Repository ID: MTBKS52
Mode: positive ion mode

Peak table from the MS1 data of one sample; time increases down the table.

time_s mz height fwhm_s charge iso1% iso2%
754 479.195 2.0e0 5 - - -
755 186.974 3.3e1 4 - - -
755 117.963 1.3e1 8 - - -
755 100.958 7.1e0 7 - - -
755 124.955 6.0e0 9 - - -
756 284.921 8.1e0 4 - - -
756 108.023 4.1e0 6 - - -
757 142.995 1.0e1 7 - - -
757 473.245 2.0e0 6 - - -
758 340.360 3.6e1 4 - - -
758 522.356 2.9e1 4 - - -
758 112.520 2.7e1 22 - - -
758 140.953 1.1e1 4 - - -
758 126.951 2.0e0 3 - - -
758 110.020 3.2e1 13 - - -
758 241.894 1.9e1 5 - - -
759 486.812 3.0e0 4 - - -
759 115.968 3.0e1 21 - - -
759 171.158 5.1e0 6 - - -
759 213.892 5.1e0 5 - - -
759 301.879 3.0e0 5 - - -
760 114.975 4.1e0 3 - - -
760 110.517 4.1e0 6 - - -
760 149.023 2.1e1 4 - - -
760 223.995 2.0e1 5 - - -
760 122.973 4.3e0 4 - - -
761 112.962 7.2e0 5 - - -
761 101.508 7.1e0 11 - - -
761 246.878 5.1e0 3 - - -
762 258.888 1.2e1 6 - - -
762 452.400 8.1e0 5 - - -
762 182.970 3.3e1 6 - - -
762 109.966 3.0e0 5 - - -
762 285.907 2.0e0 4 - - -
763 113.019 2.3e1 6 - - -
763 125.973 1.3e1 8 - - -
763 102.506 5.1e0 3 - - -
763 101.073 1.6e1 9 - - -
763 116.971 3.0e0 4 - - -
764 142.991 1.4e1 5 - - -
764 531.273 6.1e0 5 - - -
764 166.992 4.8e0 4 - - -
764 140.997 2.6e1 13 - - -
764 145.958 1.3e1 5 - - -
765 156.994 1.4e1 4 - - -
765 341.375 1.0e1 5 - - -
765 138.974 1.0e1 8 - - -
765 124.958 3.0e0 4 - - -
766 169.971 5.1e0 5 - - -
767 100.013 1.4e1 14 - - -
767 110.525 4.6e0 4 - - -
768 160.975 6.1e0 4 - - -
768 425.793 2.0e0 4 - - -
769 468.407 1.2e1 8 - - -
769 117.965 8.1e0 4 - - -
769 258.893 7.4e0 7 - - -
769 429.321 2.5e1 9 - - -
769 158.011 9.5e0 3 - - -
769 101.013 6.1e0 4 - - -
770 509.286 1.1e1 7 - - -
770 185.991 4.1e0 3 - - -
770 140.998 2.5e1 9 - - -
770 145.962 1.9e1 4 - - -
770 142.997 1.2e1 6 - - -
770 108.023 3.0e0 9 - - -
770 532.302 2.0e0 7 - - -
771 130.973 1.4e1 8 - - -
771 100.014 1.2e1 3 - - -
771 101.509 8.5e0 5 - - -
771 111.647 2.0e0 3 - - -
772 385.306 1.5e1 5 - - -
772 385.294 1.9e1 9 - - -
772 117.969 1.2e1 4 - - -
772 156.997 1.1e1 8 - - -
772 438.384 5.9e0 7 - - -
772 276.893 2.0e0 4 - - -
773 509.278 1.1e1 3 - - -
773 140.992 1.9e1 5 - - -
773 114.016 9.1e0 6 - - -
773 102.513 6.1e0 7 - - -
773 565.199 6.1e0 3 - - -
773 109.518 4.4e0 7 - - -
774 338.288 1.1e1 5 - - -
774 110.021 3.3e1 9 - - -
774 241.884 2.1e1 3 - - -
774 113.016 2.0e1 3 - - -
774 489.265 5.1e0 6 - - -
775 195.997 8.1e0 3 - - -
776 158.963 3.3e1 3 - - -
776 215.900 4.1e0 7 - - -
776 142.992 1.1e1 4 - - -
776 101.963 5.1e0 4 - - -
777 223.994 1.4e1 4 - - -
777 158.004 8.1e0 6 - - -
777 130.976 6.3e0 3 - - -
777 182.191 6.1e0 4 - - -
777 100.965 5.1e0 7 - - -
777 114.970 5.1e0 4 - - -
777 139.021 4.9e0 3 - - -
777 113.019 2.7e1 6 - - -
